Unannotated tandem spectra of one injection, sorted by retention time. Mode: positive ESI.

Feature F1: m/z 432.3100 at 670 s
414.300 100
432.310 70
396.289 21
109.101 17
147.080 14
98.096 12
121.101 11
179.143 11
107.085 11
149.132 11

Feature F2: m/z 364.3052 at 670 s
117.055 100
89.060 47
151.096 39
179.091 21
85.101 20
133.086 14
87.044 6
319.283 6
119.069 5
196.206 4

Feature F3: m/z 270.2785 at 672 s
270.279 100
158.154 35
148.075 4
120.044 3
241.146 2
151.148 2
130.159 1

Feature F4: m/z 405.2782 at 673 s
387.267 100
81.070 46
95.085 38
405.277 28
105.070 26
209.133 25
167.086 24
83.086 19
235.112 18
263.143 18

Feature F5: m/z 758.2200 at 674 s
299.061 100
359.028 41
167.055 35
91.057 30
239.095 25
225.043 22
149.045 18
344.976 17
415.036 13
355.070 13

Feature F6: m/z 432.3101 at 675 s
414.300 100
432.311 66
396.288 32
98.096 29
109.101 23
192.138 20
179.143 20
151.111 18
121.101 18
81.070 17

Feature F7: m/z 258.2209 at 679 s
106.065 100
165.164 19
258.221 15
109.101 8
123.117 7
95.085 6
81.070 4

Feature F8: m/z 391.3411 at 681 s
89.060 100
133.086 40
195.122 27
85.101 17
107.070 5
149.023 4
391.342 4
177.112 4
81.070 4
83.085 4

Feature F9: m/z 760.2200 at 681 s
299.061 100
91.057 57
167.055 54
301.059 51
300.062 37
359.029 35
239.094 28
361.025 26
149.045 23
225.042 21

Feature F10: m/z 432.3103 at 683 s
414.300 100
432.310 55
109.101 26
396.289 26
151.112 21
147.080 20
121.101 19
149.132 18
98.096 16
133.101 15

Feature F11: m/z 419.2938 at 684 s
401.284 100
95.085 34
109.101 26
419.295 25
81.070 20
83.086 18
105.070 16
261.129 16
235.112 16
263.143 15

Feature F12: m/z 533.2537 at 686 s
533.255 100
515.244 86
500.220 11
516.552 7
104.005 6

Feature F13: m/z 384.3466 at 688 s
338.341 100
83.086 31
321.315 30
97.101 22
303.304 21
95.085 20
81.070 13
121.101 13
135.116 12
149.132 12

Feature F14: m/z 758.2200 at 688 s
299.061 100
167.055 38
359.028 34
91.058 24
344.976 20
149.045 17
225.042 16
239.094 15
281.050 12
415.036 8

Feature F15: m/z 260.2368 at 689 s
97.101 100
111.117 58
83.086 46
94.065 25
85.101 9
125.132 5
260.236 4

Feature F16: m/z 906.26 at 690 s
359.028 100
299.061 92
355.070 88
239.095 74
91.057 68
429.088 63
225.043 54
285.009 45
167.055 43
221.083 24

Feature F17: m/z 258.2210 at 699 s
148.112 100
106.065 19
258.221 18

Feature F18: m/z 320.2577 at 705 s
288.231 100
320.258 97
148.112 56
256.205 30
202.159 20
99.080 14
129.091 5
160.112 4
106.065 3
195.174 3

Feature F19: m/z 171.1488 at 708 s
171.149 100
89.071 75
83.085 13

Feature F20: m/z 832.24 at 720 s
355.069 100
299.061 87
239.094 52
91.057 46
285.009 46
167.055 31
359.028 28
225.043 21
221.084 18
344.977 16

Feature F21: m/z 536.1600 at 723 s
299.061 100
167.055 29
344.976 17
149.045 15
91.057 12
415.036 11
281.050 11
359.028 8
239.094 8
283.029 7

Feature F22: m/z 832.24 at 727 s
355.069 100
299.061 99
285.009 60
239.094 54
91.057 54
167.055 41
225.042 29
359.027 29
149.045 22
344.976 19

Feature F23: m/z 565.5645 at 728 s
282.278 100
310.309 91
309.325 34
281.295 30
299.305 23
327.336 22
565.564 14

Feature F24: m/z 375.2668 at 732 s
375.268 100
264.151 17
249.128 11
221.131 7
247.148 6
265.157 3
111.117 3
263.143 3
205.100 2
109.110 2

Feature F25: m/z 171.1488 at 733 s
171.149 100
89.071 79
83.085 10

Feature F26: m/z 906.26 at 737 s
359.028 100
355.069 90
91.057 79
299.060 75
429.088 68
239.094 64
285.010 62
225.043 46
167.055 45
221.084 32

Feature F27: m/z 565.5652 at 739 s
282.278 100
310.309 99
281.294 26
309.325 26
299.305 17
327.336 16
565.566 10

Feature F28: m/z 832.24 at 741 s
355.069 100
299.061 91
91.057 59
239.095 57
285.009 48
167.055 43
225.043 28
359.028 28
149.045 19
344.976 17

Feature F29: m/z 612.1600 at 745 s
299.061 100
355.069 62
223.063 37
225.043 36
285.009 28
91.057 23
297.081 13
357.068 13
281.050 12
239.095 5

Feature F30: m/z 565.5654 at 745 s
282.278 100
310.309 95
281.294 30
309.325 30
299.305 19
327.336 17
565.565 11

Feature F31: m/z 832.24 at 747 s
355.069 100
299.061 85
91.057 53
285.009 48
239.094 46
167.055 36
359.028 27
225.042 26
149.045 19
221.084 16

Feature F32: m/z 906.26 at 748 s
359.028 100
299.061 78
239.095 75
355.069 71
91.057 62
429.088 55
225.042 55
167.055 42
285.009 40
149.045 26

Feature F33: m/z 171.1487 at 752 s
171.149 100
89.071 72
83.086 12

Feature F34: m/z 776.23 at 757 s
355.069 100
299.061 86
285.009 66
359.028 55
91.057 54
223.063 29
225.043 28
429.087 26
371.100 26
167.055 25

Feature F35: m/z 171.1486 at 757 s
171.149 100
89.071 69
83.085 12

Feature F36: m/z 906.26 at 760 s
359.028 100
355.069 76
299.061 71
91.057 65
239.095 64
429.088 63
225.042 50
285.009 43
167.055 39
221.084 23

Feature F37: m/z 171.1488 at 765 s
171.149 100
89.071 81
83.085 10

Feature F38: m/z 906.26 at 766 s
359.028 100
355.069 91
299.061 89
239.094 85
91.057 67
225.042 62
285.009 54
429.088 46
167.055 46
221.083 24

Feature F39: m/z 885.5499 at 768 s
547.232 100
607.254 64
606.245 18
885.541 13
519.237 12
579.256 10
475.210 3
546.224 3
241.112 3
474.204 3

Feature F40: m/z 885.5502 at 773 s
547.233 100
607.254 74
606.245 17
885.552 15
579.263 10
519.239 8
475.211 8
857.549 7
474.201 6
473.190 5

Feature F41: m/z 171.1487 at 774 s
171.149 100
89.071 80
83.086 14

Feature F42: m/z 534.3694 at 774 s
517.343 100
265.062 64
391.203 41
85.101 10

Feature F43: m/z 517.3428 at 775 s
265.062 100
391.202 50
517.342 46
85.101 14

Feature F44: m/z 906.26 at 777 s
359.028 100
355.069 92
299.061 83
239.094 74
91.057 60
225.043 58
429.088 56
167.055 39
285.009 35
221.085 20

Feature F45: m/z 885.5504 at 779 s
547.233 100
607.254 55
606.245 14
579.258 13
519.242 10
885.546 10
475.211 5
474.203 3
546.219 3
473.193 3

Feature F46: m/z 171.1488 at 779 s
171.149 100
89.071 73
83.086 10

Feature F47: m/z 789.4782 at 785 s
563.463 100
325.235 10
90.976 9
353.267 9
561.449 7
195.003 7
89.059 4
579.278 4
226.951 3
551.253 3

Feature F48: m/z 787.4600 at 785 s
561.448 100
89.059 24
787.454 14
285.241 13
133.086 11
325.234 6
577.261 5
102.067 5
447.348 5
161.133 5

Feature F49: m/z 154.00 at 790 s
112.966 100
90.001 82
84.960 65
101.011 48
89.002 42
130.977 26
99.006 22
113.963 21
113.016 17
119.957 13

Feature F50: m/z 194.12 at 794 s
194.117 100
135.044 57
111.968 17
141.970 12
170.972 10
129.979 5
107.049 4
130.017 3
82.933 2
129.957 1

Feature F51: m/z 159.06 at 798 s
128.950 100
135.945 54
146.961 51
153.956 30
90.948 28
107.950 23
125.961 23
88.968 22
76.928 19
117.959 16

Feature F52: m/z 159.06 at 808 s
128.951 100
146.961 58
135.945 57
153.956 32
90.948 30
125.961 26
107.950 25
88.968 22
89.940 12
105.935 10

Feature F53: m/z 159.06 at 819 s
128.950 100
146.961 57
135.945 54
153.956 33
90.948 27
125.961 24
107.950 24
88.968 22
89.940 10
105.935 10
